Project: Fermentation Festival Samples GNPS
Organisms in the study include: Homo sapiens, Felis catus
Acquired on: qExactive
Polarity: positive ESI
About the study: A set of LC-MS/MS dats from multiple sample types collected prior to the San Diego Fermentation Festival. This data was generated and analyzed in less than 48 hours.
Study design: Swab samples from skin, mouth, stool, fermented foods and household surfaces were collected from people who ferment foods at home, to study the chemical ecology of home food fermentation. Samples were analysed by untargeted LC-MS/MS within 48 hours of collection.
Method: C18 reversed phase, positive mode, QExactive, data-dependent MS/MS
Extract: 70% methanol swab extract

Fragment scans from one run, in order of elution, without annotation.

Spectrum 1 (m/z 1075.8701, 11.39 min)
mid-size peaks (8-33%)	197.0119 213.0067 232.9961 247.0118 254.9988 267.0895 281.1052 283.0839 325.0769 769.6712
big peaks (above 33% of base peak)	171.0137 214.9861 229.0011 601.4843

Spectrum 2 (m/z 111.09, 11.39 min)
small peaks (below 8%)	102.9566 106.0148
big peaks (above 33% of base peak)	111.0918

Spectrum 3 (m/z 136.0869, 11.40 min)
small peaks (below 8%)	107.0604 117.9596 119.0604 121.0638 121.9662
mid-size peaks (8-33%)	109.0762
big peaks (above 33% of base peak)	136.0867

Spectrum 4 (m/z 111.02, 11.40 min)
small peaks (below 8%)	110.0715 111.0680
mid-size peaks (8-33%)	111.0745
big peaks (above 33% of base peak)	111.0918

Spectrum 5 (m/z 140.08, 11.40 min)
mid-size peaks (8-33%)	122.0713 140.0816
big peaks (above 33% of base peak)	116.9720

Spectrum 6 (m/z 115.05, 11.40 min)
mid-size peaks (8-33%)	115.0757 115.0867 115.1231
big peaks (above 33% of base peak)	115.0503 115.0949

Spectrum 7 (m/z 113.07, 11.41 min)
small peaks (below 8%)	100.9567 101.9472 102.9550
big peaks (above 33% of base peak)	113.0713

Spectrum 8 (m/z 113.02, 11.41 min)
big peaks (above 33% of base peak)	102.9548

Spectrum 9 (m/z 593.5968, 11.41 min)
mid-size peaks (8-33%)	309.3257 327.3363
big peaks (above 33% of base peak)	310.3098

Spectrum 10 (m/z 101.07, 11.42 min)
mid-size peaks (8-33%)	101.0792 101.1076
big peaks (above 33% of base peak)	101.0349 101.0713

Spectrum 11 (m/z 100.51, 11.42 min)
small peaks (below 8%)	100.0396 100.9578
mid-size peaks (8-33%)	100.0508 100.1123
big peaks (above 33% of base peak)	100.0760

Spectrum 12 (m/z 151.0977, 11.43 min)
small peaks (below 8%)	109.0763
mid-size peaks (8-33%)	107.0856 124.0868 134.0709
big peaks (above 33% of base peak)	110.0715 111.0793 151.0976

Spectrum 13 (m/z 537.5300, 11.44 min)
mid-size peaks (8-33%)	281.2944 299.3049
big peaks (above 33% of base peak)	282.2785

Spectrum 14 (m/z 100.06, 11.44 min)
small peaks (below 8%)	100.0402
mid-size peaks (8-33%)	100.0508 100.1124
big peaks (above 33% of base peak)	100.0760

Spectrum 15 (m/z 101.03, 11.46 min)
small peaks (below 8%)	100.9569
mid-size peaks (8-33%)	101.1076
big peaks (above 33% of base peak)	101.0348 101.0713

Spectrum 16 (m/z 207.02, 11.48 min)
small peaks (below 8%)	116.9719 165.1131
mid-size peaks (8-33%)	133.9745 165.9904 184.0013 192.1460
big peaks (above 33% of base peak)	115.9642

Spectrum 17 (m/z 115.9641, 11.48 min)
small peaks (below 8%)	116.0704
mid-size peaks (8-33%)	115.9643 116.1069
big peaks (above 33% of base peak)	116.1435

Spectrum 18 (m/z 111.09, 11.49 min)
small peaks (below 8%)	110.0715 111.0554 111.0674
big peaks (above 33% of base peak)	111.0919

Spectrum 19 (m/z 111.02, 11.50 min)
big peaks (above 33% of base peak)	102.9562 106.0149

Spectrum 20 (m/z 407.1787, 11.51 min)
small peaks (below 8%)	241.0438
mid-size peaks (8-33%)	135.0027 389.1704
big peaks (above 33% of base peak)	269.0390 407.1798

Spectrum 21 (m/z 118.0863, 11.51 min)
small peaks (below 8%)	101.0600
big peaks (above 33% of base peak)	100.1124 118.0864

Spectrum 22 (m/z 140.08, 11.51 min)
small peaks (below 8%)	122.0713 123.0669
mid-size peaks (8-33%)	140.0815
big peaks (above 33% of base peak)	116.9720

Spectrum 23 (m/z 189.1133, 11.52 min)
big peaks (above 33% of base peak)	107.0606 148.0867 189.1132

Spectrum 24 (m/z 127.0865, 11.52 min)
small peaks (below 8%)	110.0604 111.8717 116.9719
big peaks (above 33% of base peak)	109.0763 127.0867

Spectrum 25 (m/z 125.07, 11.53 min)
small peaks (below 8%)	107.0607 108.0639
big peaks (above 33% of base peak)	125.0709

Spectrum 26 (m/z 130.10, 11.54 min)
big peaks (above 33% of base peak)	113.9638

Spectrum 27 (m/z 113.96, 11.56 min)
big peaks (above 33% of base peak)	100.0063 113.9638

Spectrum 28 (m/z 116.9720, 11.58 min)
mid-size peaks (8-33%)	100.1125
big peaks (above 33% of base peak)	113.9637 116.9724

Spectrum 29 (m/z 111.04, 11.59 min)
mid-size peaks (8-33%)	101.0982
big peaks (above 33% of base peak)	102.9566 106.0151

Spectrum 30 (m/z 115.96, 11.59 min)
big peaks (above 33% of base peak)	113.9349
